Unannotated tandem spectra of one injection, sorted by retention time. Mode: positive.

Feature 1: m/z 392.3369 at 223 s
**small peaks (≤ 15 %)** 57.0726,71.0862,113.1327,167.0337,168.0362,262.1516,279.1591,280.1629,392.3418
**big peaks (> 50 %)** 149.0231,150.0263

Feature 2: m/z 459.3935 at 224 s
**small peaks (≤ 15 %)** 69.0466,88.1126,205.1031,301.1404,378.3389,388.3521,391.2884,399.3121,399.3328,401.3397,410.3688,424.4025,441.3470,441.3864,442.3460,442.3854
**mid-size peaks (15–50 %)** 59.0621
**big peaks (> 50 %)** 459.3959

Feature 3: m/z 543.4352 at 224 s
**small peaks (≤ 15 %)** 153.0665,153.0988,153.1418,247.1726,253.0250,265.1375,389.2287,413.3181,423.2097,476.4374,483.3076,483.3571
**mid-size peaks (15–50 %)** 59.0626,483.3310,508.3619,526.4118
**big peaks (> 50 %)** 543.4310

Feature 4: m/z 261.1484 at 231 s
**small peaks (≤ 15 %)** 82.9996,141.0044,142.0337,220.0603
**mid-size peaks (15–50 %)** 54.9851,99.9806,140.0007,158.9929,159.9957,201.0227,201.0397,226.1811
**big peaks (> 50 %)** 98.9753,159.0302,160.0415,201.0626

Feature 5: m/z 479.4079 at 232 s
**small peaks (≤ 15 %)** 149.0247,391.2805,413.2674,421.3071
**mid-size peaks (15–50 %)** 89.1156
**big peaks (> 50 %)** 88.1124

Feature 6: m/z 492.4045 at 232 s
**small peaks (≤ 15 %)** 60.0819,101.1070,149.0219,251.0460,307.1082,419.2356,451.3047
**mid-size peaks (15–50 %)** 363.1757,475.3000
**big peaks (> 50 %)** 102.1278,492.4052

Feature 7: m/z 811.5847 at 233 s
**small peaks (≤ 15 %)** 184.0739,421.3211,421.3645,735.4827,793.4701,794.5439,794.5782
**big peaks (> 50 %)** 413.2654

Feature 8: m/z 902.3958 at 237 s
**small peaks (≤ 15 %)** 649.2109,689.2428,767.2887,807.3202,886.3665,887.3247,902.3926
**big peaks (> 50 %)** 885.3661

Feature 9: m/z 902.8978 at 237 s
**small peaks (≤ 15 %)** 649.2116,650.2143,689.2419,690.2460,767.2899,768.2928,807.3217,808.3243,887.3709,902.8979
**big peaks (> 50 %)** 885.3668,886.3693

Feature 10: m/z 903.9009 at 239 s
**small peaks (≤ 15 %)** 690.2501,768.2946,769.2975,808.3253,809.3303,885.3710,888.3782,903.9023
**big peaks (> 50 %)** 886.3724,887.3746

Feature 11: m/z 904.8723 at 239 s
**small peaks (≤ 15 %)** 767.2884,769.3015,770.3010,809.3326,810.3303,886.3740,889.3820,904.8737
**mid-size peaks (15–50 %)** 885.3701,887.3774
**big peaks (> 50 %)** 888.3789

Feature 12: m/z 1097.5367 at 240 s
**small peaks (≤ 15 %)** 391.2834,767.2994,807.3161,902.8946,903.3974
**mid-size peaks (15–50 %)** 886.3762,902.4001
**big peaks (> 50 %)** 885.3698

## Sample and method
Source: Mus musculus
Method: QTOF positive mode
Genotype: wild type
Material: macrophages
Treatment: BSA (control)
Data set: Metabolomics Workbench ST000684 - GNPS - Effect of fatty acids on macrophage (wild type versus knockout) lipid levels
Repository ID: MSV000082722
